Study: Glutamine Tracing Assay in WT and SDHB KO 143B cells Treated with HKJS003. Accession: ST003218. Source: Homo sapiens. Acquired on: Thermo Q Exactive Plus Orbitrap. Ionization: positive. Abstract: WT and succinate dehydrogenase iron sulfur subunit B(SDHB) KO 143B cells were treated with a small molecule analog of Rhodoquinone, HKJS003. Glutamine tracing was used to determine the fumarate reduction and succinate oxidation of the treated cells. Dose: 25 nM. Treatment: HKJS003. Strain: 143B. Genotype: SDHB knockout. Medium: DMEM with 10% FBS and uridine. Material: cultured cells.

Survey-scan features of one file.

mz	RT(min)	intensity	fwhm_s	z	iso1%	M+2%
195.123	2.58	5.7e5	18	-	-	-
74.097	2.65	5.4e6	28	-	-	-
88.076	2.67	3.0e6	15	-	-	-
160.076	2.75	8.4e6	13	1	11	-
74.097	2.85	5.0e6	12	-	-	-
88.076	2.85	3.2e6	19	-	-	-
298.097	3.06	4.1e6	19	1	10	12
88.076	3.09	2.9e6	6	-	-	-
136.062	3.09	6.3e5	48	1	6	7
74.097	3.11	5.1e6	9	-	-	-
131.163	3.11	6.6e5	34	1	6	-
181.108	3.11	5.8e5	18	1	9	-
83.061	3.11	5.6e5	187	-	-	-
174.055	3.14	1.1e6	23	1	12	-
74.097	3.26	4.9e6	32	-	-	-
79.022	3.26	2.0e6	16	1	3	6
123.056	3.31	1.2e7	12	1	6	-
167.093	3.40	1.4e7	16	1	8	-
178.123	3.40	1.3e7	72	-	-	-
86.097	3.40	7.5e5	13	-	-	-
148.043	3.48	6.8e5	18	-	-	-
263.096	3.50	6.8e5	19	1	12	5
179.126	3.53	1.6e6	64	-	-	-
456.126	3.53	1.3e6	48	1	23	9
246.170	3.62	8.3e5	25	1	14	-
121.040	3.65	6.2e5	9	-	-	-
121.040	3.72	6.6e5	12	1	8	-
170.081	3.87	5.0e7	15	1	9	1
152.071	3.87	6.6e6	13	1	8	-
74.097	3.87	5.0e6	17	-	-	-
134.060	3.87	1.2e6	12	1	8	2
114.067	3.87	5.9e5	141	-	-	-
271.075	3.89	3.1e6	22	1	13	5
124.040	3.89	1.1e6	19	1	7	-
74.097	3.94	5.0e6	15	-	-	-
168.066	3.94	1.3e6	15	1	9	22
150.055	3.96	1.1e6	15	1	10	-
232.154	4.11	6.6e6	25	1	13	23
104.107	4.16	1.1e6	6	-	-	-
86.097	4.16	9.1e5	6	1	6	-
335.106	4.23	5.6e5	31	1	18	4
104.107	4.28	1.6e6	6	1	7	-
268.104	4.30	3.2e6	17	1	11	13
222.116	4.35	2.2e6	20	1	10	5
114.066	4.38	6.0e5	7	-	-	-
88.076	4.40	2.8e6	16	-	-	-
104.107	4.40	1.2e6	6	-	-	-
74.097	4.45	4.9e6	25	1	6	-
136.062	4.45	1.6e6	14	-	-	-
220.118	4.55	8.4e7	22	1	10	1
242.100	4.55	1.2e7	23	1	10	1
202.107	4.55	2.5e6	22	1	11	-
184.097	4.55	1.0e6	22	1	11	-
90.055	4.55	5.6e5	24	-	-	-
136.062	4.57	3.1e6	13	1	6	11
170.081	4.57	2.8e6	14	1	9	-
154.990	4.57	7.4e5	9	-	-	-
152.071	4.57	7.0e5	14	1	9	-
198.087	4.67	2.4e6	20	1	9	2
353.116	4.67	7.2e5	33	-	-	-
137.046	4.71	5.7e5	22	-	-	-
114.066	4.76	5.3e7	14	1	5	-
136.048	4.76	1.3e6	11	1	5	-
227.125	4.76	1.0e6	10	1	9	-
121.084	4.78	4.4e6	6	-	-	-
218.139	4.81	4.6e6	17	1	13	1
86.061	4.81	6.4e5	24	-	-	-
131.162	4.81	6.2e5	42	-	-	-
131.049	4.83	1.2e6	6	-	-	-
190.086	4.88	1.6e6	13	1	12	-
188.068	4.88	5.6e5	14	-	-	-
166.086	4.90	1.7e8	13	1	10	-
120.081	4.90	1.3e8	13	1	0	-
121.084	4.90	1.1e7	11	1	4	-
103.055	4.90	7.7e6	11	1	8	-
144.081	4.90	4.0e6	13	1	9	-
118.065	4.90	3.6e6	6	1	8	7
171.113	4.90	2.4e6	111	-	-	-
149.060	4.90	1.8e6	13	1	10	-
170.081	4.90	1.3e6	6	-	-	-
107.049	4.90	1.2e6	13	1	9	-
104.071	4.90	9.3e5	62	-	-	-
167.083	4.90	8.6e5	13	1	11	-
250.051	4.90	8.5e5	22	-	-	-
74.097	4.93	5.5e6	27	-	-	-
234.077	4.93	2.7e6	22	1	11	6
207.113	4.93	1.1e6	13	-	-	-
91.055	4.93	7.6e5	13	-	-	-
118.065	4.95	3.0e6	11	1	9	8
166.092	4.95	1.3e6	13	-	-	-
241.155	4.95	5.7e5	19	1	19	-
88.076	5.00	3.3e6	9	-	-	-
210.050	5.02	8.9e5	22	1	12	-
141.066	5.05	7.2e5	16	1	7	-
74.097	5.07	5.0e6	10	-	-	-
139.098	5.10	1.8e6	14	1	6	-
131.163	5.10	5.6e5	29	-	-	-
112.051	5.22	2.1e6	13	1	4	4
113.048	5.22	8.5e5	16	1	5	-
86.097	5.26	7.4e6	6	-	-	-
228.098	5.34	9.7e5	16	1	10	-
86.097	5.36	3.9e7	7	-	-	-
209.092	5.36	1.6e6	14	1	12	-
120.081	5.36	1.3e6	13	1	11	-
104.107	5.38	8.7e5	6	-	-	-
176.066	5.38	6.2e5	30	-	-	-
132.102	5.41	1.1e8	9	1	7	1
173.129	5.41	1.0e6	14	1	11	-
87.094	5.43	6.4e6	9	-	-	-
221.092	5.43	8.4e5	16	1	15	-
86.097	5.48	3.3e7	11	-	-	-
124.087	5.48	8.2e5	11	-	-	-
168.090	5.55	5.5e6	16	1	1	-
113.108	5.55	7.9e5	10	1	10	-
88.076	5.57	3.2e6	19	-	-	-
89.055	5.57	1.5e6	17	-	-	-
167.093	5.57	5.6e5	17	-	-	-
118.087	5.60	1.6e7	47	-	-	-
226.108	5.60	1.3e7	17	1	4	1
248.090	5.60	7.0e6	17	1	4	-
136.064	5.60	2.9e6	16	-	-	-
264.064	5.60	1.0e6	17	-	-	-
190.074	5.60	1.0e6	16	-	-	-
208.085	5.62	5.9e5	19	-	-	-
204.123	5.65	4.9e7	16	1	10	2
87.094	5.65	8.8e6	7	1	9	-
74.097	5.65	6.1e6	10	-	-	-
133.032	5.65	1.7e6	4	-	-	-
130.087	5.67	6.6e5	14	-	-	-
141.066	5.69	1.4e6	14	-	-	-
137.046	5.69	7.6e5	14	-	-	-
86.097	5.72	6.2e7	14	1	6	1
132.102	5.74	1.2e8	16	1	7	1
133.099	5.74	2.3e7	16	1	7	-
87.094	5.74	1.3e7	11	1	6	-
123.056	5.74	7.6e5	21	-	-	-
171.113	5.77	2.3e6	108	-	-	-
118.087	5.81	1.1e8	14	1	0	-
119.090	5.81	6.2e6	11	1	2	-
150.058	5.84	5.6e7	14	1	0	5
133.032	5.84	1.8e7	14	1	6	4
104.053	5.84	5.8e6	11	1	4	6
151.062	5.84	3.1e6	14	1	7	4
102.055	5.84	1.1e6	13	-	-	-
151.055	5.84	1.1e6	14	-	-	-
131.163	5.84	8.4e5	61	-	-	-
146.060	5.84	7.9e5	9	-	-	-
188.071	5.86	1.9e7	14	1	12	1
205.097	5.86	1.7e7	14	1	13	-
87.094	5.86	4.0e6	4	-	-	-
133.105	5.86	3.7e6	7	-	-	-
113.108	5.86	1.1e6	19	-	-	-
227.079	5.88	7.0e5	13	-	-	-
159.092	5.88	5.9e5	14	-	-	-
88.076	5.91	3.3e6	12	-	-	-
136.064	5.91	1.7e6	19	-	-	-
146.165	5.91	7.7e5	44	-	-	-
249.061	5.91	7.3e5	14	1	16	-
248.149	5.91	6.3e5	14	1	15	-
130.159	5.93	8.2e6	181	-	-	-
74.097	5.93	8.2e6	23	1	5	-
196.098	5.93	2.8e6	16	1	3	5
218.080	5.93	1.6e6	14	-	-	-
111.092	5.93	6.8e5	32	-	-	-
139.050	6.03	4.4e6	16	1	8	-
158.154	6.03	2.2e6	145	-	-	-
74.097	6.13	9.1e6	6	1	0	-
88.076	6.13	3.1e6	10	-	-	-
112.051	6.15	1.4e6	15	1	4	-
266.075	6.15	7.3e5	17	1	8	-
244.093	6.15	5.8e5	15	1	11	-
282.120	6.17	9.0e5	16	1	13	-
128.954	6.29	7.3e5	20	-	-	-
74.097	6.34	1.2e7	6	-	-	-
119.084	6.37	6.2e5	6	-	-	-
72.081	6.42	1.0e7	7	1	8	-
104.071	6.42	1.7e6	20	1	5	-
203.139	6.44	1.3e6	14	1	13	9
130.086	6.46	1.4e6	14	1	6	-
244.079	6.46	9.5e5	17	1	9	-
88.076	6.49	3.6e6	27	-	-	-
86.097	6.49	2.9e6	23	-	-	-
113.108	6.49	2.7e6	46	1	7	-
150.058	6.49	1.9e6	6	-	-	-
133.099	6.49	1.4e6	6	-	-	-
146.165	6.49	1.4e6	59	1	8	-
204.123	6.49	1.1e6	9	-	-	-
111.092	6.49	8.2e5	42	-	-	-
100.113	6.49	7.3e5	58	-	-	-
118.087	6.51	8.0e7	13	1	5	-
72.081	6.51	2.8e7	13	1	0	-
119.084	6.51	5.9e6	9	-	-	-
73.085	6.51	1.3e6	10	1	2	-
159.113	6.51	6.6e5	13	1	13	-
73.078	6.54	2.4e6	13	1	6	-
131.163	6.54	5.6e5	13	-	-	-
162.050	6.56	1.0e6	17	-	-	-
118.090	6.56	5.7e5	9	-	-	-
74.097	6.61	1.0e7	6	-	-	-
117.074	6.61	8.8e5	4	-	-	-
120.078	6.63	1.4e6	4	-	-	-
70.066	6.66	2.5e6	6	-	-	-
75.076	6.66	1.2e6	6	-	-	-
306.081	6.66	8.3e5	16	1	9	-
132.102	6.70	2.0e6	16	-	-	-
100.112	6.73	6.3e5	10	-	-	-
74.097	6.75	1.3e7	16	-	-	-
120.078	6.75	8.1e6	7	-	-	-
120.084	6.75	2.7e6	7	-	-	-
116.067	6.75	9.5e5	11	-	-	-
119.081	6.78	1.1e7	14	1	0	24
116.066	6.78	1.0e6	9	-	-	-
71.063	6.78	9.6e5	9	-	-	-
104.107	6.78	5.8e5	6	-	-	-
74.079	6.80	5.5e6	10	-	-	-
116.071	6.82	1.4e8	14	1	0	2
121.088	6.82	6.4e7	14	1	0	-
122.085	6.82	5.3e7	13	-	-	-
117.068	6.82	1.6e7	14	1	13	13
119.081	6.82	1.2e7	6	-	-	-
117.074	6.82	9.5e6	14	1	7	21
70.066	6.82	6.7e6	13	1	10	17
75.076	6.82	4.7e6	13	-	-	-
157.097	6.82	7.4e5	14	-	-	-
73.070	6.82	7.2e5	14	-	-	-
226.045	6.85	1.9e6	22	1	12	-
250.051	6.85	1.4e6	23	1	7	8
91.055	6.85	1.2e6	10	1	7	-
189.123	6.85	8.7e5	13	-	-	-
182.081	6.87	3.6e7	17	1	10	1
136.076	6.87	9.7e6	17	1	9	-
165.055	6.87	8.9e6	17	1	10	-
120.078	6.87	8.8e6	6	1	1	4
170.093	6.87	7.4e6	19	1	8	-
234.077	6.87	2.7e6	42	1	7	5
95.050	6.87	6.4e5	17	1	11	-
123.044	6.90	3.7e6	16	1	7	-
119.049	6.90	2.1e6	11	1	8	-
147.044	6.90	1.8e6	17	1	10	-
158.093	6.90	6.2e5	13	-	-	-
91.055	6.92	1.1e6	9	1	8	-
119.081	6.94	3.4e6	6	-	-	-
139.123	6.94	2.0e6	66	-	-	-
119.049	6.97	1.3e6	7	-	-	-
74.097	6.99	1.3e7	7	1	5	-
128.071	7.01	2.5e6	13	1	7	-
111.092	7.04	7.5e5	7	-	-	-
74.097	7.09	1.2e7	6	-	-	-
86.097	7.09	9.4e5	13	-	-	-
163.116	7.14	2.6e6	6	-	-	-
113.108	7.14	2.3e6	26	-	-	-
146.165	7.14	1.2e6	22	-	-	-
128.954	7.14	6.5e5	12	-	-	-
72.081	7.16	1.3e6	19	-	-	-
162.113	7.21	4.5e7	12	1	8	1
74.097	7.23	1.4e7	12	1	0	-
146.118	7.23	1.0e7	12	1	0	-
88.076	7.23	3.6e6	23	-	-	-
160.133	7.23	1.4e6	13	1	9	5
173.092	7.23	1.1e6	13	1	7	-
210.197	7.23	8.7e5	258	-	-	-
111.092	7.23	8.3e5	13	-	-	-
147.121	7.23	8.3e5	12	1	5	-
75.100	7.23	6.9e5	30	-	-	-
203.053	7.23	5.9e5	16	1	8	-
144.102	7.28	8.8e5	13	1	8	7
175.108	7.30	2.0e6	12	1	8	-
188.035	7.30	1.4e6	12	1	6	6
166.053	7.33	7.0e6	13	1	5	5
149.027	7.33	7.8e5	13	-	-	-
86.097	7.33	6.8e5	10	-	-	-
274.187	7.33	6.3e5	16	-	-	-
139.123	7.35	2.0e6	29	-	-	-
104.071	7.38	8.1e5	48	-	-	-
269.040	7.42	1.1e6	10	1	7	-
74.097	7.45	1.4e7	17	-	-	-
247.058	7.45	4.2e6	10	1	7	1
168.077	7.45	9.3e5	10	1	7	-
111.092	7.45	7.6e5	12	-	-	-
713.067	7.64	1.7e6	12	1	7	74
711.070	7.64	1.4e6	12	1	7	-
338.050	7.64	8.6e5	12	-	-	-
446.054	7.64	7.4e5	12	-	-	-
717.061	7.64	7.3e5	13	1	8	47
340.047	7.64	7.2e5	12	-	-	-
499.057	7.64	6.7e5	12	-	-	-
444.057	7.64	6.3e5	13	-	-	-
709.073	7.67	7.2e5	12	1	7	-
74.061	7.69	1.9e6	4	-	-	-
282.118	7.69	1.0e6	9	1	11	-
116.071	7.71	1.2e6	9	-	-	-
212.095	7.74	1.5e7	35	-	-	-
74.097	7.74	1.5e7	19	-	-	-
214.091	7.74	6.8e5	35	1	8	-
205.068	7.74	6.5e5	7	-	-	-
164.030	7.76	1.5e6	11	1	5	-
289.157	7.76	1.5e6	13	-	-	-
247.140	7.76	5.9e5	9	1	10	-
74.061	7.79	7.8e6	7	1	5	-
263.074	7.79	1.0e6	10	1	10	-
260.172	7.79	9.3e5	11	1	10	-
250.051	7.79	8.1e5	13	-	-	-
406.132	7.79	7.0e5	13	-	-	-
234.077	7.83	3.6e6	11	1	9	4
203.053	7.83	9.4e5	11	1	7	-
104.071	7.83	6.9e5	13	-	-	-
391.102	7.83	6.1e5	11	1	16	-
194.103	7.83	5.8e5	14	-	-	-
120.066	7.86	6.1e7	13	1	0	1
102.055	7.86	1.2e7	13	1	4	-
121.069	7.86	2.8e6	11	1	12	-
132.066	7.86	1.7e6	4	-	-	-
213.099	7.86	1.6e6	36	-	-	-
104.107	7.86	1.1e6	4	-	-	-
251.124	7.88	1.4e6	11	1	11	-
335.095	7.88	1.0e6	9	1	12	-
666.132	7.88	6.3e5	10	1	21	-
110.072	7.90	5.4e6	7	-	-	-
86.097	7.90	8.8e5	30	-	-	-
156.077	7.93	2.2e7	10	1	7	-
280.092	7.95	3.3e7	9	1	9	1
296.066	7.95	4.8e6	10	1	8	7
146.165	7.95	1.6e6	44	-	-	-
221.019	7.95	8.0e5	10	-	-	-
491.180	7.95	5.9e5	7	-	-	-
74.097	7.98	1.5e7	7	-	-	-
132.066	7.98	5.2e6	16	1	6	-
88.076	7.98	3.4e6	16	-	-	-
74.061	7.98	3.1e6	7	-	-	-
336.087	7.98	1.5e6	16	-	-	-
397.646	7.98	6.5e5	11	-	-	-
537.195	8.00	1.4e7	11	1	18	4
526.198	8.00	3.2e6	11	2	52	-
132.066	8.02	5.1e6	9	-	-	-
794.298	8.02	3.1e6	10	1	27	-
133.074	8.02	2.8e6	14	1	4	-
553.169	8.02	1.1e6	13	1	21	-
654.749	8.02	1.0e6	10	2	97	-
258.133	8.02	8.9e5	23	-	-	-
665.746	8.02	8.3e5	9	2	45	-
258.080	8.02	6.7e5	18	-	-	-
89.055	8.05	1.3e6	7	-	-	-
86.061	8.05	6.7e5	16	-	-	-
258.110	8.07	6.6e8	16	1	9	1
132.077	8.07	2.3e8	14	1	5	-
104.107	8.07	1.4e7	10	1	6	-
90.055	8.07	1.0e7	13	-	-	-
284.106	8.07	4.2e6	13	1	8	-
362.084	8.07	3.3e6	16	-	-	-
262.102	8.07	3.1e6	11	2	19	-
184.073	8.07	2.7e6	14	1	6	-
389.179	8.07	2.5e6	13	1	15	-
114.066	8.07	1.7e6	17	-	-	-
283.110	8.07	9.7e5	13	-	-	-
86.097	8.07	8.8e5	28	-	-	-
361.087	8.07	8.8e5	14	-	-	-
83.061	8.07	8.5e5	34	-	-	-
523.199	8.07	7.5e5	14	-	-	-
515.213	8.09	4.2e7	11	1	19	4
74.097	8.09	1.8e7	20	-	-	-
130.159	8.09	5.2e6	7	-	-	-
259.108	8.09	2.4e6	14	-	-	-
772.315	8.09	1.1e6	10	-	-	-
147.076	8.09	1.0e6	7	-	-	-
136.077	8.09	9.6e5	7	-	-	-
230.186	8.09	8.6e5	10	-	-	-
114.092	8.09	7.8e5	180	-	-	-
258.121	8.12	4.0e6	10	-	-	-
91.052	8.12	2.5e6	7	-	-	-
261.604	8.12	8.9e5	10	-	-	-
89.055	8.14	2.8e7	4	-	-	-
104.107	8.14	1.0e7	8	-	-	-
130.050	8.16	1.2e7	6	-	-	-
129.066	8.16	2.6e6	11	-	-	-
446.159	8.16	1.2e6	17	-	-	-
125.000	8.16	1.2e6	17	-	-	-
107.079	8.19	6.5e6	6	-	-	-
136.076	8.19	1.7e6	18	-	-	-
136.055	8.19	9.4e5	6	-	-	-
405.209	8.19	7.3e5	13	-	-	-
89.052	8.19	7.1e5	8	-	-	-
128.018	8.19	5.6e5	13	-	-	-
110.072	8.21	4.2e6	10	-	-	-
136.057	8.21	2.7e6	13	-	-	-
316.140	8.21	1.4e6	14	-	-	-
229.118	8.21	5.6e5	10	-	-	-
89.055	8.24	1.3e8	7	-	-	-
148.074	8.24	7.4e5	16	-	-	-
155.092	8.24	7.0e5	17	-	-	-
154.105	8.24	6.3e5	14	-	-	-
170.058	8.26	6.9e6	14	1	5	-
88.058	8.26	9.7e5	18	-	-	-
154.070	8.26	8.0e5	13	-	-	-
136.050	8.26	7.2e5	17	-	-	-
152.093	8.26	6.7e5	16	-	-	-
167.049	8.26	6.7e5	14	-	-	-
136.013	8.26	6.0e5	10	-	-	-
82.052	8.26	5.9e5	14	-	-	-
101.071	8.26	5.9e5	14	-	-	-
147.076	8.28	2.1e7	14	1	6	-
